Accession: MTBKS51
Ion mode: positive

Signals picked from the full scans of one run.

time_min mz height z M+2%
0.10 145.929 3.3e1 - -
0.22 145.928 3.9e1 - -
0.22 186.957 3.5e1 - -
0.27 117.934 3.7e1 - -
0.27 142.958 3.0e1 - -
0.36 102.012 3.2e1 - -
0.41 186.956 4.2e1 - -
0.41 130.007 3.0e1 - -
0.43 145.926 3.4e1 - -
0.46 118.942 3.9e1 - -
0.56 186.954 3.9e1 - -
0.57 130.965 5.8e1 - -
0.59 143.956 4.3e1 - -
0.63 158.958 8.7e1 - -
0.67 112.111 7.6e1 - -
0.70 129.138 7.1e1 - -
0.71 123.040 8.4e1 - -
0.71 429.868 8.1e1 - -
0.71 458.842 6.1e1 - -
0.71 544.863 6.0e1 - -
0.71 105.003 6.0e1 - -
0.71 152.036 3.7e1 - -
0.71 116.986 3.4e1 - -
0.72 427.892 1.4e2 - -
0.72 657.848 1.3e2 - -
0.72 184.958 1.2e2 - -
0.72 670.830 1.2e2 - -
0.72 412.914 1.2e2 - -
0.72 383.924 1.2e2 - -
0.72 541.874 1.2e2 - -
0.72 526.891 1.0e2 - -
0.72 239.962 1.0e2 - -
0.72 672.828 1.0e2 1 48
0.72 671.826 1.0e2 - -
0.72 524.895 9.8e1 - -
0.72 411.919 9.5e1 - -
0.72 296.941 8.4e1 - -
0.72 100.024 7.7e1 - -
0.72 525.896 7.7e1 - -
0.72 313.919 7.3e1 - -
0.72 528.869 6.1e1 - -
0.72 572.824 5.8e1 - -
0.72 786.808 4.8e1 - -
0.72 512.878 4.6e1 - -
0.72 626.852 4.6e1 - -
0.72 297.941 4.3e1 - -
0.72 496.898 4.3e1 - -
0.72 659.840 4.3e1 - -
0.72 768.838 4.1e1 - -
0.72 582.847 3.4e1 - -
0.72 153.034 3.3e1 - -
0.72 784.803 3.2e1 - -
0.72 560.835 3.2e1 - -
0.73 414.880 1.1e2 - -
0.73 643.869 1.0e2 - -
0.73 314.918 8.0e1 - -
0.73 110.264 8.0e1 - -
0.73 263.928 7.8e1 - -
0.73 149.952 7.4e1 - -
0.73 444.869 7.3e1 - -
0.73 110.311 6.3e1 - -
0.73 900.782 6.2e1 - -
0.73 686.807 6.0e1 - -
0.73 224.903 5.0e1 - -
0.73 238.881 4.8e1 - -
0.73 450.881 4.7e1 - -
0.73 130.017 4.5e1 - -
0.73 771.812 3.8e1 - -
0.73 899.776 3.7e1 - -
0.73 681.816 3.4e1 - -
0.73 156.015 3.1e1 - -
0.74 269.944 6.5e1 - -
0.74 222.902 6.4e1 - -
0.74 129.024 5.5e1 - -
0.74 218.979 3.3e1 - -
0.74 298.941 3.0e1 - -
0.83 222.028 1.4e2 - -
0.85 174.893 1.4e2 - -
0.85 105.110 1.3e2 - -
0.85 104.356 9.6e1 - -
0.85 120.065 3.6e1 - -
0.86 102.053 6.9e1 - -
0.87 176.102 1.2e2 - -
0.87 310.819 5.3e1 - -
0.89 405.002 3.7e1 - -
0.90 301.036 6.6e1 - -
0.90 115.086 5.2e1 - -
0.90 379.054 4.2e1 - -
0.91 465.036 4.4e1 - -
0.92 203.147 9.2e1 - -
0.93 1066.300 1.4e2 - -
0.93 263.082 1.3e2 - -
0.93 739.151 1.2e2 - -
0.93 176.107 8.6e1 - -
0.93 307.086 5.2e1 - -
0.93 250.075 3.1e1 - -
0.93 235.089 3.1e1 - -
0.94 163.058 1.1e2 - -
0.94 837.119 1.1e2 - -
0.94 124.038 9.6e1 - -
